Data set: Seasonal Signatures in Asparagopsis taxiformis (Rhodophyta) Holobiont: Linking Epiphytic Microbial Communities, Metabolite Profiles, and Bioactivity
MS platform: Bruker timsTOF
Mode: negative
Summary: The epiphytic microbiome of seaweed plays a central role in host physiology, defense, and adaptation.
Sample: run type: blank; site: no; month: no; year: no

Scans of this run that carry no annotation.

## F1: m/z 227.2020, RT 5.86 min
> 25 %:
227.202
5–25 %:
188.941

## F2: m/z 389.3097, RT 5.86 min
> 25 %:
329.289,330.282

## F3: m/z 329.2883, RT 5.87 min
> 25 %:
329.288
5–25 %:
311.278,313.257
≤ 5 %:
176.927,312.284

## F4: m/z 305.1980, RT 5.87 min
> 25 %:
219.088,289.166,305.200
5–25 %:
163.079,290.166

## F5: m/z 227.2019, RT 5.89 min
> 25 %:
227.202

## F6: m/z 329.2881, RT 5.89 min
> 25 %:
329.289
5–25 %:
311.278
≤ 5 %:
311.270,313.255,314.254

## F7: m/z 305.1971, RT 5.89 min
> 25 %:
219.087,289.167
5–25 %:
220.088,277.091,290.173,305.194

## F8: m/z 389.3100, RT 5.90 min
> 25 %:
327.180,329.285

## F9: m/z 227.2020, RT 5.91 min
> 25 %:
227.202

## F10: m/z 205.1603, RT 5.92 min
> 25 %:
205.160
≤ 5 %:
189.128

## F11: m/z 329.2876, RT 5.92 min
> 25 %:
329.287
5–25 %:
311.275,313.258
≤ 5 %:
314.257

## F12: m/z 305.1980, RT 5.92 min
> 25 %:
219.088,289.167,305.196
5–25 %:
203.054,220.089

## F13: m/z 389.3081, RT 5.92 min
> 25 %:
136.923

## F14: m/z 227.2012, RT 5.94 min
> 25 %:
227.201
5–25 %:
143.107

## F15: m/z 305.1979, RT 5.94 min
> 25 %:
219.088,289.166
5–25 %:
145.070,220.088,290.170,305.196

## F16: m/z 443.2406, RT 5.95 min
> 25 %:
365.170

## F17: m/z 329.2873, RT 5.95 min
> 25 %:
329.288
5–25 %:
311.277,313.258
≤ 5 %:
314.254

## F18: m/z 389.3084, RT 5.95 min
> 25 %:
327.184,329.288

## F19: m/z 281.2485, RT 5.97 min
> 25 %:
281.240,281.249

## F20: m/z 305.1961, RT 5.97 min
> 25 %:
219.088,289.165,290.170,305.198
5–25 %:
161.101,220.092

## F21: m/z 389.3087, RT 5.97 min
> 25 %:
239.080

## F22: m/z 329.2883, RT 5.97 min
> 25 %:
329.288
5–25 %:
311.277,312.278,313.258
≤ 5 %:
126.904

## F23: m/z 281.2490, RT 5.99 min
> 25 %:
281.249

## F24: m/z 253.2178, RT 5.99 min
> 25 %:
253.214

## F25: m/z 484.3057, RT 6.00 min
> 25 %:
312.292
5–25 %:
127.018,329.287

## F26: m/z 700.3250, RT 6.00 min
> 25 %:
312.293,313.295,496.281,540.269,641.574

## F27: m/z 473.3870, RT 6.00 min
> 25 %:
473.384
5–25 %:
219.089,387.279

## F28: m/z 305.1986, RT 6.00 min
> 25 %:
219.089,289.166,305.198
5–25 %:
268.280,290.169

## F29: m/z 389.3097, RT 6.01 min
> 25 %:
329.290

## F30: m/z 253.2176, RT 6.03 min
> 25 %:
253.218

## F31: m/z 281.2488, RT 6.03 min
> 25 %:
281.248
5–25 %:
132.294

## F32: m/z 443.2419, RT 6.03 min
> 25 %:
365.166

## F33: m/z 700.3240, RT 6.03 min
> 25 %:
312.293,313.295,476.274,496.282,641.570,642.573

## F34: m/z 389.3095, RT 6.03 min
> 25 %:
313.253

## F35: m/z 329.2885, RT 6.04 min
> 25 %:
329.288
5–25 %:
311.280,313.257
≤ 5 %:
170.946

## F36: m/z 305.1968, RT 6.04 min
> 25 %:
219.089,289.167,305.197
5–25 %:
220.085,290.166

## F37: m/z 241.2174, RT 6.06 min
> 25 %:
112.985,241.217

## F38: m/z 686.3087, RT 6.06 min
> 25 %:
312.295,398.708,427.126

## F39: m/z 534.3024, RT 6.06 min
> 25 %:
126.905,312.293,473.385,474.389
5–25 %:
219.034,227.203,313.294,468.232,471.219,475.421

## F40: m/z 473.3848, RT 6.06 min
> 25 %:
473.383
5–25 %:
387.277

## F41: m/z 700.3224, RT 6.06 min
> 25 %:
312.292,476.273,641.571
5–25 %:
496.281,642.581

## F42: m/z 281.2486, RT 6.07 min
> 25 %:
281.249

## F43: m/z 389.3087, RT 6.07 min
> 25 %:
329.286

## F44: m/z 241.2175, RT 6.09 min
> 25 %:
241.217
5–25 %:
240.205,240.912

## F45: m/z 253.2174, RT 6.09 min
> 25 %:
253.218

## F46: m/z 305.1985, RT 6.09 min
> 25 %:
219.087,289.166,305.198
5–25 %:
170.927,220.091,290.165

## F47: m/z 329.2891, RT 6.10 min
> 25 %:
329.288
5–25 %:
311.280,313.254
≤ 5 %:
282.240,284.268

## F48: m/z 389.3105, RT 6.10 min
> 25 %:
329.289

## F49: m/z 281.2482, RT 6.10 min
> 25 %:
281.250

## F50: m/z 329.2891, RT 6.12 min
> 25 %:
329.288
5–25 %:
311.278,313.258
≤ 5 %:
283.264,312.280,314.263

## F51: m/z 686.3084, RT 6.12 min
> 25 %:
312.293,327.286

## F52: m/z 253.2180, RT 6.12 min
> 25 %:
253.217
5–25 %:
235.205

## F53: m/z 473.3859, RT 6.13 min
> 25 %:
473.385

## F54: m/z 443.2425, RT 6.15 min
> 25 %:
112.987,407.266

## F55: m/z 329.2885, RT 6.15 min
> 25 %:
329.288
5–25 %:
311.277,313.256
≤ 5 %:
311.291,314.256

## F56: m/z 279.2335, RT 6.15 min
> 25 %:
279.233
5–25 %:
207.140

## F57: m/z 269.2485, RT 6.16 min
> 25 %:
269.248

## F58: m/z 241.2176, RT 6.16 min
> 25 %:
241.218
≤ 5 %:
112.984

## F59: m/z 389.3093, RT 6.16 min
> 25 %:
329.290

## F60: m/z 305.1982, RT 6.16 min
> 25 %:
219.088,289.168,305.200
5–25 %:
220.089,290.171
